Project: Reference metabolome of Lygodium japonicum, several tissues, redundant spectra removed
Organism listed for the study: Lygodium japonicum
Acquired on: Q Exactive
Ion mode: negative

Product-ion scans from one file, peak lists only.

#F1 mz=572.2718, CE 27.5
69.0377/23,61.9883/999

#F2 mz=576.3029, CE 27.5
80.9653/50,61.9883/999

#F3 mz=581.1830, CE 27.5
581.1830/520,236.9261/283,196.8948/634,180.9005/249,179.8924/406,152.9960/188,116.9287/249,115.9208/297,78.9591/999,69.0111/212

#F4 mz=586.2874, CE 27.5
70.7663/39,61.9883/999

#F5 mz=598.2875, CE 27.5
61.9883/999

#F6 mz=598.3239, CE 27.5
61.9884/999

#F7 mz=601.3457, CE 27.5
69.0146/57,61.9883/999

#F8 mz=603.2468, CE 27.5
603.2469/256,440.1826/93,392.1619/999,269.0931/101,268.0854/265,255.1140/98,241.0984/108,215.0827/480,213.0671/113,136.0770/103

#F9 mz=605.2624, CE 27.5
605.2640/78,442.1986/105,382.1845/119,381.1822/999,244.0986/138,243.0907/60,242.0825/84,202.0874/67,174.0563/90,148.0408/66

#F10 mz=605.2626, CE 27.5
605.2628/115,442.1987/160,382.1842/116,381.1821/999,370.1779/87,244.0988/124,242.0826/86,202.0873/67,174.0563/84,148.0410/69

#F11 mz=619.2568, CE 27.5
619.2576/639,534.2242/115,533.2196/764,519.2014/69,518.1957/515,474.2037/98,473.2010/131,460.1858/152,459.1833/999,416.1653/89

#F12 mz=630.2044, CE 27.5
533.2045/26,353.1396/32,113.0247/28,61.9883/999

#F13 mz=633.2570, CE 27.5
633.2566/225,470.1936/999,452.1829/149,398.1720/303,232.0851/276,231.0771/186,190.0749/267,174.0435/239,150.0561/218,148.0405/245

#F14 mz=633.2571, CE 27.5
633.2569/266,470.1936/999,398.1723/301,232.0855/339,231.0772/204,190.0747/249,189.0669/163,174.0436/228,150.0564/254,148.0406/196

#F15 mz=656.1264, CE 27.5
594.1337/177,593.1302/999,285.0403/715,284.0330/595,256.0357/75,255.0299/424,229.0508/54,227.0354/230,145.0299/105,61.9883/610

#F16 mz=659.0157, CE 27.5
517.0045/77,374.9924/527,360.0172/42,359.0149/324,217.0031/999,201.0256/167,192.9588/84,174.9926/253,68.9846/53,59.0138/659

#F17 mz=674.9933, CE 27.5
532.9811/130,375.9956/34,374.9923/696,359.0147/108,218.0061/33,217.0031/999,201.0256/36,192.9585/22,174.9926/297,59.0138/604

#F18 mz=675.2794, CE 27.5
639.3025/576,621.2919/541,225.1144/344,207.1025/539,197.1193/313,195.1030/580,180.2338/245,164.8619/214,133.0293/226,61.9884/999

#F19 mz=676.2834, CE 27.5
61.9884/999

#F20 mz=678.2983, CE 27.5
61.9883/999

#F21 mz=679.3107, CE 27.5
679.3138/27,227.1279/23,209.1190/115,197.1186/74,177.0202/21,133.0295/35,113.0246/71,85.0295/34,61.9883/999,59.0138/37

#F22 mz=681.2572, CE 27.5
681.2566/534,650.2349/214,649.2307/999,605.2379/40,573.2153/128,563.1945/61,531.2046/93,515.2112/100,489.1534/83,475.1757/41

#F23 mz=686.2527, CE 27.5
61.9883/999

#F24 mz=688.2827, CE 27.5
61.9883/999

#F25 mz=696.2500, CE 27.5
536.1890/24,61.9883/999

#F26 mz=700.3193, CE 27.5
61.9884/999

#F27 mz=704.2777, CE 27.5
61.9884/999

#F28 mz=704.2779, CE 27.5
61.9883/999

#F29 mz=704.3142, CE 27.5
61.9884/999

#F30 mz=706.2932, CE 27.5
61.9883/999

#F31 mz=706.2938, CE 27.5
61.9883/999

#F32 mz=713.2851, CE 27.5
682.2598/130,681.2562/500,651.2476/65,650.2375/171,649.2324/167,591.2257/87,504.1781/41,503.1718/46,397.1351/57,61.9883/999

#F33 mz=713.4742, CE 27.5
713.4738/999,678.5010/15,677.4999/47,99.1382/5

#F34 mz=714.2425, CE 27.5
714.2424/999,671.2400/133,580.0927/32,539.1677/44,507.0915/35,420.3850/31,343.0978/29,253.2177/33,171.1026/37,61.9882/54

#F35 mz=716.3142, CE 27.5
61.9883/999

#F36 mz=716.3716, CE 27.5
61.9884/999

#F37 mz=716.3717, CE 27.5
61.9883/999

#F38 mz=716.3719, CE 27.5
61.9883/999

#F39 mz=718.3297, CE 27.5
61.9883/999

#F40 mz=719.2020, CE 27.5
378.0876/103,377.0853/999,376.1244/83,341.1085/208,289.9668/71,248.9513/70,125.9493/77,89.0250/97,54.9293/93

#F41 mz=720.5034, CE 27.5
678.5002/262,677.4972/999,451.3290/39,225.1608/93,83.0503/102,81.0346/34

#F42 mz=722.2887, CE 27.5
61.9883/999

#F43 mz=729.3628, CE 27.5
305.3472/141,277.2175/999,269.0043/131,253.0927/141,242.1067/127,197.0814/141,179.0716/755,167.9362/139,135.0820/160,61.9884/598

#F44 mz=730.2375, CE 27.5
730.2363/999,687.2241/52,576.9102/38,366.3515/36,357.3985/39,229.8705/35,207.1035/77,70.0525/142,61.9883/226

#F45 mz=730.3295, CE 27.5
61.9883/999

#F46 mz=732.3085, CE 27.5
61.9883/999

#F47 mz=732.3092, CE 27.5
61.9884/999

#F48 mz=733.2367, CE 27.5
615.2070/528,614.2032/999,527.1551/163,526.1497/182,512.1344/219,511.1649/115,496.1393/104,457.1897/147,78.9190/586,61.9885/154

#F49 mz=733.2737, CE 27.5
733.2720/302,632.2061/61,601.2265/157,600.2227/424,360.0004/25,232.7612/25,203.0662/30,125.0130/28,61.9883/25,59.0139/999

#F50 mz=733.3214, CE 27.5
697.3414/233,679.3350/336,661.3207/98,653.3173/263,443.2460/82,253.1446/135,235.1338/262,225.1142/117,207.1030/162,61.9883/999

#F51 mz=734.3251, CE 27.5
61.9883/999

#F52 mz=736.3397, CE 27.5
61.9883/999

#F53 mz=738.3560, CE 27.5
61.9883/999

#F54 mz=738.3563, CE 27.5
61.9883/999

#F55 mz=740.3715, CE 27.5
61.9883/999

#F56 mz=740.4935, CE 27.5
61.9883/999

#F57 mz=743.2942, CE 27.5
743.2924/94,712.2711/317,711.2679/999,680.2534/56,679.2402/56,666.2266/72,665.2264/254,605.2068/73,519.1668/65,61.9884/210

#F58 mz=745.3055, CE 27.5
103.0150/674,103.0047/93,96.9601/39,85.0044/31,61.9884/174,59.0138/999

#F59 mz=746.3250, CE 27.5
61.9883/999,59.0137/20

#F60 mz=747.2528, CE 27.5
747.2537/440,687.2321/48,646.1912/120,615.2051/229,614.2036/668,526.1474/121,512.1333/94,473.1847/42,455.1735/44,59.0139/999

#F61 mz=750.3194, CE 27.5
61.9883/999

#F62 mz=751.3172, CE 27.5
651.3005/188,647.2676/44,625.2869/50,207.1023/42,113.0238/30,80.9169/970,78.9190/80,71.0136/40,61.9883/999,59.0137/40

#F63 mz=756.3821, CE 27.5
61.9884/999

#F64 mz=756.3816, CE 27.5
61.9883/999

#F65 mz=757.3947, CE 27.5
277.2184/27,61.9884/999

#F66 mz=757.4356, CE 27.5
61.9884/999

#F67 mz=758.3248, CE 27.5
61.9883/999

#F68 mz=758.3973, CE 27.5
61.9883/999

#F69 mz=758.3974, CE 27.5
61.9883/999

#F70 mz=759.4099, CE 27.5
482.5646/84,277.2175/500,273.9425/78,227.1284/203,209.1188/862,77.9460/71,61.9884/999,59.0137/104

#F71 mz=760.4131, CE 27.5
61.9883/999

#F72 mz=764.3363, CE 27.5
61.9884/999

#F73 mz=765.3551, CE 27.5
89.0246/140,88.9882/999,60.9931/178

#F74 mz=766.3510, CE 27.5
61.9883/999

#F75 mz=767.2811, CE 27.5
96.9602/999,79.9574/41,78.9592/45

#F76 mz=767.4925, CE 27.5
89.0244/30,88.9881/999,60.9931/160

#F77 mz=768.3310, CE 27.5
61.9883/999

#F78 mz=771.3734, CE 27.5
735.3960/196,717.3834/243,481.2998/96,461.2032/83,291.1972/318,225.1128/154,207.1027/282,116.9288/142,109.0658/106,61.9883/999

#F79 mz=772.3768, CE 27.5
96.9602/94,61.9883/999

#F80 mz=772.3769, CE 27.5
96.9602/232,61.9883/999

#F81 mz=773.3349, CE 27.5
103.0150/625,59.0138/999

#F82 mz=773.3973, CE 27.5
730.4113/279,729.4072/999,525.3434/170,524.3339/59,479.3365/60,179.1079/141,164.0844/56,163.0765/151,150.0688/362,61.9884/88

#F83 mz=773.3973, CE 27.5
730.4113/279,729.4072/999,525.3434/170,524.3339/59,479.3365/60,179.1079/141,164.0844/56,163.0765/151,150.0688/362,61.9884/88

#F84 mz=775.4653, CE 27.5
96.9602/999,79.9574/33,78.9591/24

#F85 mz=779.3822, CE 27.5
103.0150/630,59.0138/999

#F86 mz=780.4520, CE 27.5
763.3899/53,277.2176/68,225.0077/80,207.1030/47,164.9863/71,94.9809/54,85.0045/999,84.9513/58,80.9653/294,61.9884/252

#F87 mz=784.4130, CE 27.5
61.9883/999

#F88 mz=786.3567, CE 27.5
61.9884/999

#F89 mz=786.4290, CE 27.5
69.0722/22,61.9883/999

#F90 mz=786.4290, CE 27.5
61.9884/999

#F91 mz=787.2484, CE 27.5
117.9288/63,117.0196/34,116.9287/999,99.9259/120

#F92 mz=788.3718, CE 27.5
61.9884/999

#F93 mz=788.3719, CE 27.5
61.9883/999

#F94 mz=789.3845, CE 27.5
753.4058/62,309.2072/106,253.0930/35,225.1134/35,207.1028/152,197.1189/33,113.0246/31,112.9858/945,68.9958/999,61.9884/379

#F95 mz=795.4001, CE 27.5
437.1275/30,397.1349/93,337.2359/36,255.2324/54,141.0171/519,96.9931/62,85.0042/37,71.0137/37,61.9884/62,59.0138/999

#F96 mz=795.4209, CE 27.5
795.4210/999,674.0389/37,553.1547/36,225.0082/63,221.8407/30,122.9762/35,94.9812/73,80.9652/426,79.9575/108,71.0139/41

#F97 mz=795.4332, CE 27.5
117.9288/58,117.0194/27,116.9287/999,99.9259/92

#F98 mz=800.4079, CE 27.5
61.9883/999

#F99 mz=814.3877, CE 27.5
61.9883/999

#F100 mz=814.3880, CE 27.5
61.9884/999

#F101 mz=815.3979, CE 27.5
335.2232/47,225.1114/22,207.1032/45,80.9653/48,61.9884/999,59.0137/53

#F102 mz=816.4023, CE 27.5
61.9883/999

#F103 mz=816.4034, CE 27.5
141.0172/42,61.9883/999,59.0138/90

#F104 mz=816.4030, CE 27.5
61.9883/999

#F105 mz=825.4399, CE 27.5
672.9088/38,431.0072/33,159.0578/36,103.0151/517,61.9882/52,59.0139/999

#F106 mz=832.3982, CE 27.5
61.9883/999

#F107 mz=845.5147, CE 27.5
782.5203/41,61.9883/999

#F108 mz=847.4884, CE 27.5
847.4883/335,225.0081/135,164.9863/123,148.9916/69,134.9761/81,94.9810/259,80.9653/999,79.9574/214,78.9859/108,71.0139/109

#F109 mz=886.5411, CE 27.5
783.5219/177,782.5191/603,313.2237/34,295.2133/38,242.1873/55,207.1505/85,200.1400/32,129.1035/75,103.0151/999,61.9882/77

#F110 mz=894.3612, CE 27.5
834.3660/754,816.3632/755,519.5690/517,390.9808/542,221.0805/679,207.1017/999,113.0244/500,109.0657/783,71.0138/689,62.9854/868

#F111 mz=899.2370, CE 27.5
610.1508/170,609.1464/999,301.0350/287,300.0279/647,272.0304/32,271.0251/312,255.0300/137,243.0293/51,178.9989/40,151.0037/85

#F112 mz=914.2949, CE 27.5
426.1490/117,425.1458/999,164.0440/28,163.0402/440,145.0297/205,119.0504/305,117.0349/52,113.0244/35,85.0295/22

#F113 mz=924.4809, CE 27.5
846.6373/880,811.3818/825,693.3347/999,693.0488/913,175.2228/751,162.0834/759

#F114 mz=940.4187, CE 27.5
780.5583/999,206.8144/740,119.8557/663,90.9596/827

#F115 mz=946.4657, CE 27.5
450.6904/515,306.6321/528,305.5103/536,204.9206/447,185.4628/425,143.4417/460,120.7664/498,85.3735/458,84.8049/465,70.8560/999

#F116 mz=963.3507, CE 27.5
537.1982/802,493.1721/699,323.1292/166,279.1033/253,257.0821/318,231.1018/131,231.0665/330,215.0714/205,187.0766/999,172.0532/136

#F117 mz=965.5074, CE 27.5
783.0572/26,554.6931/20,329.2350/32,277.1417/23,103.0150/999
